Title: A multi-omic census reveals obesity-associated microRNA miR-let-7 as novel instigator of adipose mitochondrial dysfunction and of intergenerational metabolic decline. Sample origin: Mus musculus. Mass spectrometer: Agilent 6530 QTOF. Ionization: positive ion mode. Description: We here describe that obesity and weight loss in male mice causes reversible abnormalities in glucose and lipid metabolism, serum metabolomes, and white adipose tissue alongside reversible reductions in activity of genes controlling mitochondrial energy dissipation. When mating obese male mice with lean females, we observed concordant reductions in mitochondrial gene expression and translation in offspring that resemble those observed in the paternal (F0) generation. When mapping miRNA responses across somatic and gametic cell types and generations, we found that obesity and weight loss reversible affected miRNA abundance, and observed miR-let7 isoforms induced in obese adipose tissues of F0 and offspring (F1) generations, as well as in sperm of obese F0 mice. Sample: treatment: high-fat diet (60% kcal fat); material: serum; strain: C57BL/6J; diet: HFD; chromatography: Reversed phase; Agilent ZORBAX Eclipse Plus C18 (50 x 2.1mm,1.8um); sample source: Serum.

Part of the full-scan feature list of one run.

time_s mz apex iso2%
426 396.330 1.2e3 -
426 308.279 2.6e3 -
426 352.318 2.5e3 -
426 392.171 1.3e3 -
426 401.281 8.8e2 -
426 271.155 7.4e2 -
427 291.254 1.5e3 -
427 335.276 1.5e3 -
427 458.275 1.0e3 -
427 401.289 7.6e2 -
427 263.077 7.1e2 -
427 357.264 2.3e3 -
427 447.351 1.1e3 -
427 147.982 9.6e2 -
427 178.122 7.6e2 -
427 899.442 9.8e2 -
427 116.107 7.0e2 -
428 124.087 1.1e3 -
428 238.184 7.6e2 -
428 587.316 1.1e3 -
428 274.274 9.0e2 -
428 140.068 7.2e2 -
428 118.086 7.2e2 -
428 195.123 9.4e2 -
428 997.690 8.1e2 -
428 535.301 7.6e2 -
429 831.416 1.4e3 -
429 991.671 9.1e2 -
429 618.246 8.2e2 -
429 534.296 2.2e3 -
429 654.298 1.3e3 -
429 1013.668 1.1e3 -
429 90.507 7.8e2 -
430 586.312 3.2e3 -
430 923.018 1.4e3 -
430 261.131 8.4e2 -
430 722.286 7.3e2 -
430 365.138 2.1e3 -
430 158.152 8.0e2 -
430 163.074 7.7e2 -
430 273.165 8.0e2 -
431 351.198 9.9e2 -
431 276.164 8.4e2 -
431 330.263 2.2e3 -
431 357.260 1.4e3 -
431 832.417 8.0e2 -
431 847.395 7.0e2 -
431 1038.629 6.7e2 -
432 522.352 1.3e3 -
432 100.156 1.3e3 -
432 396.328 7.8e2 -
432 664.457 7.1e2 -
432 308.281 9.2e2 -
432 920.567 1.0e3 -
433 522.357 1.4e3 -
433 544.342 8.5e2 -
433 576.410 1.2e3 -
433 257.304 9.2e2 -
433 455.311 1.0e3 -
433 178.124 7.3e2 -
433 135.004 6.7e2 -
434 145.113 8.3e2 -
434 342.372 1.5e3 -
434 64.081 8.3e2 -
434 455.302 8.1e2 -
434 391.284 8.1e2 -
434 263.076 7.5e2 -
434 341.276 7.4e2 -
434 406.200 1.2e3 -
434 917.399 9.7e2 -
434 328.380 7.1e2 -
434 80.947 6.9e2 -
435 121.140 1.8e3 -
435 722.500 7.2e2 -
435 406.206 1.4e3 -
435 484.385 1.3e3 -
435 444.331 1.0e3 -
435 128.151 6.8e2 -
435 440.356 2.2e3 -
435 445.318 1.6e3 -
435 258.244 9.4e2 -
435 116.107 7.8e2 -
436 406.280 2.2e3 -
436 743.420 1.3e3 -
436 129.019 1.1e3 -
436 357.264 1.9e3 -
436 501.164 8.7e2 -
436 319.230 7.6e2 -
436 401.289 2.3e3 -
436 396.333 2.1e3 -
436 308.282 1.3e3 -
436 147.074 9.1e2 -
436 313.236 2.1e3 -
437 100.156 1.7e3 -
437 122.094 1.6e3 -
437 261.131 9.6e2 -
437 308.278 1.1e3 -
437 501.161 7.5e2 -
437 368.422 7.1e2 -
437 184.988 2.8e3 -
437 227.126 2.4e3 -
437 186.981 1.4e3 -
437 147.079 1.2e3 -
437 143.960 1.1e3 -
437 121.170 1.0e3 -
437 118.085 8.6e2 -
438 184.985 2.3e3 -
438 173.079 7.8e2 -
438 337.161 6.9e2 -
438 121.140 2.0e3 -
438 415.300 1.1e3 -
438 274.274 7.6e2 -
438 103.133 7.5e2 -
438 205.087 3.3e3 -
438 100.184 1.0e3 -
438 158.153 8.6e2 -
438 301.147 7.8e2 -
439 410.349 1.1e3 -
439 417.298 1.4e3 -
440 422.326 1.3e3 -
440 108.081 8.3e2 -
440 341.281 7.1e2 -
440 901.421 2.4e3 -
440 366.320 1.2e3 -
440 361.225 1.1e3 -
440 261.135 9.4e2 -
440 329.196 7.6e2 -
440 327.243 7.4e2 -
440 766.525 7.0e2 -
441 352.337 1.1e3 -
441 455.310 9.3e2 -
441 458.279 1.2e3 -
441 322.294 6.8e2 -
442 186.980 8.0e2 -
442 158.154 7.2e2 -
442 447.346 1.4e3 -
442 406.206 1.3e3 -
442 121.169 9.7e2 -
442 722.505 8.4e2 -
442 900.447 7.7e2 -
442 509.286 7.4e2 -
442 418.300 6.8e2 -
442 340.361 1.8e3 -
442 342.371 1.1e3 -
442 766.537 8.6e2 -
442 430.915 8.5e2 -
442 135.002 8.3e2 -
442 304.299 7.5e2 -
443 861.607 9.0e2 -
443 178.122 6.9e2 -
443 896.467 1.4e3 -
443 339.267 1.0e3 -
443 894.481 9.3e2 -
443 978.608 8.4e2 -
443 360.338 7.0e2 -
443 901.426 2.5e3 -
443 480.237 1.3e3 -
443 917.397 1.2e3 -
443 294.180 8.9e2 -
443 145.111 7.6e2 -
444 340.356 1.6e3 -
444 371.275 7.1e2 -
444 434.334 1.6e3 -
444 103.131 1.0e3 -
444 271.150 8.1e2 -
444 407.208 8.3e2 -
445 407.215 9.1e2 -
445 391.287 9.1e2 -
445 923.012 1.4e3 -
445 114.066 1.3e3 -
445 391.282 1.1e3 -
445 319.227 1.1e3 -
445 384.281 8.6e2 -
445 369.125 1.8e3 -
445 158.964 1.3e3 -
445 371.280 7.4e2 -
446 379.263 9.8e2 -
446 389.237 9.0e2 -
446 298.344 7.3e2 -
446 614.450 7.3e2 -
446 90.977 2.4e3 -
446 340.362 1.8e3 -
446 270.243 1.5e3 -
446 898.609 1.1e3 -
447 417.300 1.5e3 -
447 276.169 1.1e3 -
447 455.300 9.8e2 -
447 544.339 2.7e3 -
447 663.453 1.0e3 -
447 854.585 3.7e3 18
447 263.079 6.8e2 -
448 663.452 1.1e3 -
448 304.303 8.7e2 -
448 545.338 1.1e3 -
448 114.068 1.1e3 -
448 455.307 8.6e2 -
449 831.486 1.5e3 24
449 104.190 6.8e2 -
449 100.187 6.8e2 -
449 815.514 2.8e3 -
